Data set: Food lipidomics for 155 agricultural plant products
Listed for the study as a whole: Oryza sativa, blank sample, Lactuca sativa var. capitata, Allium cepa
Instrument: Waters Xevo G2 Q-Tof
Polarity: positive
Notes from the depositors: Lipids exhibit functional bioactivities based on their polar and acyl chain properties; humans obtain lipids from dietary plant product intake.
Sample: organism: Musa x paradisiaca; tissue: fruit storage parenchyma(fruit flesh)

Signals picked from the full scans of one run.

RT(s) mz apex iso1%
746 279.1606 5.9e2 -
746 169.1409 6.9e2 -
746 209.0799 3.3e2 -
747 149.0177 6.4e2 -
747 690.5110 3.8e2 -
748 419.3216 2.9e2 -
748 171.1325 3.6e2 -
748 301.2202 3.3e2 -
748 173.0808 4.0e2 -
749 690.4986 3.4e2 -
749 111.0924 3.4e2 -
749 207.1643 3.2e2 -
749 155.1128 2.8e2 -
749 419.3158 7.4e2 -
749 171.1447 5.8e2 -
749 114.0927 3.7e2 -
750 169.1324 1.0e3 -
750 188.9567 9.4e2 -
750 128.1097 5.0e2 -
750 151.1237 5.1e2 -
750 427.3784 5.6e2 -
751 301.2118 5.3e2 -
751 279.1575 4.2e2 -
751 125.1088 3.6e2 -
751 129.1007 8.2e2 -
751 128.1045 4.0e2 -
752 171.1476 6.0e2 -
752 427.3825 5.1e2 -
752 139.1244 4.8e2 -
752 301.2178 5.3e2 -
752 151.1209 4.6e2 -
753 690.4894 4.7e2 -
753 690.5218 3.7e2 -
753 392.2857 6.4e2 -
753 183.1499 4.7e2 -
753 118.0842 3.3e2 -
753 413.2642 2.9e2 -
753 167.0328 5.5e2 -
753 241.2035 3.8e2 -
754 391.2950 9.5e2 -
754 149.0227 8.4e2 -
754 128.1135 3.3e2 -
754 243.0138 3.2e2 -
754 301.2115 6.0e2 -
755 279.1596 4.4e2 -
755 128.1072 3.8e2 -
755 169.1370 4.9e2 -
755 183.1505 4.4e2 -
755 279.0968 3.0e2 -
756 139.1210 4.9e2 -
756 427.3750 4.5e2 -
757 301.2048 4.7e2 -
757 167.0327 4.5e2 -
757 128.1013 5.6e2 -
758 241.2003 3.9e2 -
758 139.1234 3.5e2 -
758 129.0994 3.4e2 -
758 156.1349 4.0e2 -
759 392.2918 7.3e2 -
759 188.2020 3.9e2 -
759 690.5102 6.4e2 -
759 301.2222 3.1e2 -
760 413.2690 3.2e2 -
760 151.1184 7.1e2 -
760 129.0945 3.9e2 -
761 149.0208 7.0e2 -
761 717.4606 3.5e2 -
761 169.1316 7.8e2 -
761 190.9558 1.0e3 -
761 279.1537 3.7e2 -
762 199.1653 2.8e2 -
762 692.5281 2.8e2 -
762 118.0833 3.0e2 -
762 128.1056 5.3e2 -
762 721.4847 2.8e2 -
763 197.1609 5.6e2 -
763 183.1453 3.1e2 -
763 206.1545 2.8e2 -
763 169.1383 3.3e2 -
763 714.5108 3.2e2 -
764 151.1234 4.6e2 -
764 149.0177 4.6e2 -
764 142.1219 3.4e2 -
764 716.5155 3.2e2 -
764 392.2878 3.7e2 -
764 129.1009 4.4e2 -
764 183.1476 4.4e2 -
765 199.1727 2.9e2 -
765 171.1499 8.3e2 -
765 207.1543 2.9e2 -
766 149.0222 5.3e2 -
766 690.5116 6.5e2 -
766 111.0901 4.6e2 -
766 125.1066 3.4e2 -
766 301.2117 5.2e2 -
767 156.1124 4.7e2 -
767 690.5001 4.6e2 -
767 241.2043 3.9e2 -
767 207.1580 6.2e2 -
767 251.1898 3.7e2 -
